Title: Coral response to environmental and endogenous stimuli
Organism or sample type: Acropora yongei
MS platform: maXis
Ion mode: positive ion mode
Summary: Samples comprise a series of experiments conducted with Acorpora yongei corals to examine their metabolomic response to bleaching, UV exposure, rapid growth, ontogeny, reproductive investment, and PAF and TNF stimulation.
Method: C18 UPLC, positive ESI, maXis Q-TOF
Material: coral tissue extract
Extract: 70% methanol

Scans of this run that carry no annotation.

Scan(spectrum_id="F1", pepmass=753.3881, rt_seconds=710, peaks=[(158.991, 49), (226.985, 111), (239.998, 42), (266.001, 73), (328.961, 43), (343.905, 40), (362.983, 40), (412.136, 40), (430.956, 40), (430.978, 42), (469.978, 46), (562.438, 51), (588.587, 44), (615.360, 40), (626.922, 44), (685.526, 1000), (685.729, 48), (686.526, 592), (687.532, 173), (688.527, 67), (710.486, 83), (712.473, 53)])

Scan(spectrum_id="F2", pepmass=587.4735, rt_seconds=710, peaks=[(107.983, 143), (130.005, 127), (158.983, 130), (159.986, 107), (171.140, 105), (175.975, 112), (201.001, 94), (226.977, 134), (227.980, 81), (228.981, 130), (245.091, 130), (261.220, 98), (265.998, 163), (271.019, 92), (294.962, 107), (336.961, 92), (378.278, 107), (385.223, 107), (418.426, 127), (499.511, 94), (517.527, 1000), (518.528, 394), (519.547, 230), (520.536, 89), (522.386, 85), (557.516, 119), (585.456, 166), (585.544, 159)])

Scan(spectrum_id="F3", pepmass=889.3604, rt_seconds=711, peaks=[(90.990, 56), (158.984, 155), (159.988, 56), (226.174, 61), (226.247, 109), (226.981, 1000), (227.980, 59), (244.997, 69), (266.000, 65), (374.953, 56), (394.344, 55), (404.965, 67), (434.940, 52), (469.975, 50), (479.406, 60), (486.957, 61), (499.004, 52), (517.525, 51), (550.994, 58), (613.278, 59), (621.572, 48), (625.926, 62), (666.955, 54), (685.533, 255), (686.522, 70), (688.541, 50), (770.996, 54), (803.901, 51)])

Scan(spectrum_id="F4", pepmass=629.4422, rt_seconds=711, peaks=[(198.002, 141), (200.977, 192), (216.953, 168), (221.179, 138), (226.976, 159), (306.298, 168), (336.980, 159), (341.253, 192), (357.190, 126), (422.966, 177), (423.031, 150), (423.232, 150), (430.964, 132), (434.944, 159), (471.441, 174), (472.978, 189), (501.505, 138), (543.512, 168), (559.545, 195), (560.529, 135), (561.560, 1000), (561.645, 207), (562.566, 569), (563.577, 156), (588.611, 129), (599.541, 168), (611.579, 177), (627.597, 141)])

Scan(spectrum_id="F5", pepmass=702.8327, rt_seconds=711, peaks=[(158.990, 118), (226.988, 1000), (227.993, 77), (294.986, 237), (295.987, 54), (362.983, 239), (363.996, 42), (430.982, 175), (498.989, 49)])

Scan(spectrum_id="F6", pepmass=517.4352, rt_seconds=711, peaks=[(106.967, 228), (107.984, 328), (131.116, 212), (133.124, 275), (135.023, 206), (158.991, 254), (175.977, 275), (201.024, 206), (226.986, 254), (230.974, 254), (243.058, 312), (243.978, 222), (255.152, 249), (266.001, 238), (277.255, 317), (285.041, 201), (315.226, 206), (326.952, 185), (336.968, 191), (336.993, 381), (381.358, 201), (382.369, 185), (385.286, 201), (413.887, 185), (447.419, 191), (447.449, 233), (449.248, 212), (515.534, 1000)])

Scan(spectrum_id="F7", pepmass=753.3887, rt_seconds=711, peaks=[(158.986, 65), (226.985, 109), (285.044, 43), (362.982, 60), (491.480, 48), (498.970, 43), (603.542, 44), (685.545, 1000), (686.548, 428), (687.554, 87), (687.643, 42), (711.500, 52)])

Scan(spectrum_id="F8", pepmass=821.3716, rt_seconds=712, peaks=[(158.985, 69), (159.993, 92), (161.128, 66), (216.956, 72), (226.989, 311), (229.998, 92), (283.018, 85), (376.403, 99), (379.982, 68), (410.921, 76), (415.330, 78), (430.976, 132), (455.055, 85), (482.017, 65), (488.960, 66), (498.970, 81), (518.544, 81), (540.993, 81), (570.964, 66), (602.090, 75), (685.457, 95), (685.546, 1000), (686.549, 542), (687.553, 279), (689.561, 83), (692.044, 76), (773.585, 73), (803.976, 70)])

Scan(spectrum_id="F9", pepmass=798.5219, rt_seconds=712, peaks=[(121.109, 55), (133.099, 104), (134.111, 50), (135.125, 53), (136.134, 1000), (137.136, 125), (150.162, 44), (158.989, 119), (200.979, 67), (226.989, 185), (242.962, 43), (274.277, 46), (277.116, 48), (310.954, 53), (313.955, 48), (362.987, 132), (365.010, 47), (376.994, 50), (391.980, 44), (430.982, 94), (456.904, 45), (485.410, 43), (517.536, 47), (518.551, 42), (557.063, 48), (559.540, 62), (665.563, 47), (685.554, 62)])

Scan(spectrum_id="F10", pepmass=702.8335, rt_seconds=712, peaks=[(158.979, 96), (159.979, 54), (226.972, 1000), (227.974, 53), (228.977, 42), (294.966, 120), (362.958, 276), (430.954, 102)])

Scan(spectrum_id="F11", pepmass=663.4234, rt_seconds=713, peaks=[(158.978, 193), (207.980, 152), (226.973, 226), (242.945, 166), (252.904, 179), (256.863, 182), (292.250, 189), (311.955, 179), (353.952, 169), (354.922, 159), (376.361, 166), (472.932, 182), (489.000, 203), (495.308, 933), (496.322, 216), (540.529, 186), (551.376, 852), (552.386, 591), (559.512, 162), (577.492, 179), (586.533, 166), (607.448, 1000), (608.454, 669), (609.459, 189), (645.569, 206), (649.522, 189), (661.577, 240), (661.633, 193)])

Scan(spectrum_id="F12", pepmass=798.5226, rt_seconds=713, peaks=[(121.099, 136), (136.123, 1000), (139.058, 63), (150.142, 104), (158.977, 172), (190.131, 102), (216.941, 122), (226.972, 210), (228.978, 86), (237.004, 65), (242.951, 67), (294.964, 156), (388.889, 69), (404.951, 65), (421.930, 65), (430.954, 102), (431.958, 63), (456.893, 97), (540.922, 71), (559.502, 126), (606.579, 66), (607.530, 63), (661.625, 65), (685.514, 106), (686.507, 83), (702.950, 78), (729.732, 73), (756.013, 67)])
